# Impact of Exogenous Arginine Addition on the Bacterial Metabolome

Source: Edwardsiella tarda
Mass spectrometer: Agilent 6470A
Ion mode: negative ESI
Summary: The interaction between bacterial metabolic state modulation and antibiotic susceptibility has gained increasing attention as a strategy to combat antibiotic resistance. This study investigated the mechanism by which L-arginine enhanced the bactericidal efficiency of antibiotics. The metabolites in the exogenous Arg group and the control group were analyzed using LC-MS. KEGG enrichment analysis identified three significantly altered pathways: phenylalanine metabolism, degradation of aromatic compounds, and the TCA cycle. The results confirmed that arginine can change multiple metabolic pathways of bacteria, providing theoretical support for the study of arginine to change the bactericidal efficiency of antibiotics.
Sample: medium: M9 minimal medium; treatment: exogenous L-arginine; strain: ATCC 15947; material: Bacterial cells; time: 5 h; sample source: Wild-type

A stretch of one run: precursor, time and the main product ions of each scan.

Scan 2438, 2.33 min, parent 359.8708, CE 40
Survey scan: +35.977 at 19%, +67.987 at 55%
10-30%: 110.9857; 103.9186; 211.6523; 56.4132; 250.6988; 64.6820; 187.6673; 57.6367; 134.7327 | 30-100%: 219.6379; 219.6642; 291.8814

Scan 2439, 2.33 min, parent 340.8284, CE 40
0-10%: 101.3561 | 10-30%: 303.4506; 54.2094; 317.9765; 205.0090; 334.4559; 52.8456; 305.3233 | 30-100%: 218.7421

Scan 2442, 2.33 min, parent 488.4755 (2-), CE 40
30-100%: 218.2259; 218.2678; 352.8545; 146.9374; 848.2221; 740.9999; 338.9016; 224.7743; 78.9582; 449.9317; 90.4833; 271.9475; 141.2889

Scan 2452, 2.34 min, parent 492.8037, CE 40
30-100%: 218.2038; 224.7750; 356.8295; 78.9577; 218.2510; 267.2332; 312.8349; 218.1494; 326.6542

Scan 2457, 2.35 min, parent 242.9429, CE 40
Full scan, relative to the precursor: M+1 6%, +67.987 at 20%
0-10%: 116.9273; 112.9852; 122.8934; 68.9945 | 10-30%: 118.9654 | 30-100%: 174.9553; 146.9602

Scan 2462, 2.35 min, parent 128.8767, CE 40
30-100%: 99.9247; 68.9971; 113.9940; 128.8770; 84.9837; 113.9253; 61.9868; 85.0282

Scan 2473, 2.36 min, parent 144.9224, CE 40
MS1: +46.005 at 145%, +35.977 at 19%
0-10%: 99.9245; 116.9195; 116.9277; 100.9520; 86.9351 | 10-30%: 100.9324 | 30-100%: 115.9194

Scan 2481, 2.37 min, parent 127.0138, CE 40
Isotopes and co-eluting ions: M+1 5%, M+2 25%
0-10%: 82.9883; 100.0391; 83.0490; 85.0282 | 10-30%: 86.0236 | 30-100%: 127.0137

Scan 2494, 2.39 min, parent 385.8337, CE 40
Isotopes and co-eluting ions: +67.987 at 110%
0-10%: 246.5740; 271.8371; 303.4667; 50.6404; 225.3619; 144.4750; 57.9415 | 10-30%: 261.8912 | 30-100%: 217.6527

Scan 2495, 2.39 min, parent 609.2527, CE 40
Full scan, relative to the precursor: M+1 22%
30-100%: 128.0343; 609.2562; 233.2432; 302.9948; 131.0667

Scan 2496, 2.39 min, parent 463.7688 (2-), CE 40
10-30%: 223.3624; 278.7401; 107.6366; 323.5567; 96.1942; 76.0865 | 30-100%: 267.2326; 220.4290; 220.4017; 283.8019

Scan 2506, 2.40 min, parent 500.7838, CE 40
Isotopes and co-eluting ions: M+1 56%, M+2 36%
30-100%: 102.9480; 352.8546; 96.0469; 466.5329; 86.0512; 51.9053; 51.0529; 56.9954

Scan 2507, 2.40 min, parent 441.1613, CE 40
30-100%: 218.5959; 224.7713; 373.5948; 224.7928; 79.1872; 82.4249; 61.9445

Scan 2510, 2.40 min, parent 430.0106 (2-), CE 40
0-10%: 282.4277; 60.1385; 273.0865; 81.6251; 93.8183; 110.9902; 171.6411; 79.5269; 88.2858 | 10-30%: 219.3562; 139.5400; 303.4620; 625.1329; 70.2944; 254.8810 | 30-100%: 78.9578; 219.3293

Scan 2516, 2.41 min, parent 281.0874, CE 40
10-30%: 263.8363; 59.0021; 130.8879 | 30-100%: 219.9275; 103.9190; 174.8777; 219.9537; 164.9298

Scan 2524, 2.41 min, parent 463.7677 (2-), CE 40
10-30%: 224.7879; 224.7661; 267.3755; 78.9580; 140.0100; 381.6615; 345.9084; 309.7637; 279.7664; 68.4601; 218.4521; 65.8166; 67.6774; 276.3132; 78.9469 | 30-100%: 267.2316; 218.4062

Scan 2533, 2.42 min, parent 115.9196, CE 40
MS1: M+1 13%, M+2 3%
30-100%: 99.9247; 115.9197

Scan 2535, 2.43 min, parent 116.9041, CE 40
0-10%: 100.9249; 116.9029 | 30-100%: 99.9246

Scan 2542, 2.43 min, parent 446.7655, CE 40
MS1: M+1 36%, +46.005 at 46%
30-100%: 193.2182; 172.8621; 99.9249; 78.9584; 105.1076

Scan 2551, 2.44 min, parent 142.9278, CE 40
10-30%: 113.9238; 75.0876 | 30-100%: 75.0075

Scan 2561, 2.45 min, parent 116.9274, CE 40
0-10%: 100.9246 | 10-30%: 99.9246 | 30-100%: 116.9276

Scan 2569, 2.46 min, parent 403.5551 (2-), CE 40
10-30%: 243.8782; 152.9953; 248.7332; 151.8212; 61.9901; 65.1521; 116.7307; 171.5831 | 30-100%: 267.2330; 78.9577; 219.2395; 219.2126; 134.0458

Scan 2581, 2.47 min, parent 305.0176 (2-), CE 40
10-30%: 224.7867; 51.8277; 546.3538; 249.8250; 88.4294; 85.7920; 59.1649; 411.1133; 56.2641; 124.9972 | 30-100%: 174.9556; 111.0191; 146.9604; 162.9326; 118.9426; 247.8090; 246.8112; 220.1443; 99.9242; 224.7639

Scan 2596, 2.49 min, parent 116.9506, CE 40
0-10%: 100.9249; 116.9532 | 30-100%: 99.9246

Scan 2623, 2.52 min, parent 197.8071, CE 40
0-10%: 169.9067; 142.9456; 87.9241; 114.9505; 108.9341; 98.9555; 61.9870; 112.9841; 108.9138; 170.9411; 154.9464; 141.9486; 103.9752 | 10-30%: 122.8931; 123.9010; 141.9117 | 30-100%: 162.8381; 197.8073; 103.9190; 160.8412

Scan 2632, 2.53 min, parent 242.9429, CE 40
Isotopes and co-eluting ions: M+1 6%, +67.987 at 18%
0-10%: 122.8931; 144.1735 | 10-30%: 220.9635; 118.9654 | 30-100%: 174.9552; 146.9600

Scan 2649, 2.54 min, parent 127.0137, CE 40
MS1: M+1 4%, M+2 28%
0-10%: 86.0234; 100.0393; 85.0283; 99.0071; 71.0129; 59.9143 | 30-100%: 127.0137

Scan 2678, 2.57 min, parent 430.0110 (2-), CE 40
0-10%: 175.1318; 141.7629; 656.2706; 252.9683; 134.5899; 85.0823; 258.8848; 128.9894; 156.3549; 140.1240; 254.3255; 87.2528; 95.4091 | 10-30%: 220.0428; 270.4543; 118.3437 | 30-100%: 78.9579; 220.0690

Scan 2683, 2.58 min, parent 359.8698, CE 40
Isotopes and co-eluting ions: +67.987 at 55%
10-30%: 291.8849; 55.2167; 160.3110; 148.4987 | 30-100%: 220.3300

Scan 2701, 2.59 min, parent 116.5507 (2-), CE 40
0-10%: 73.0283; 220.1272 | 30-100%: 99.9246
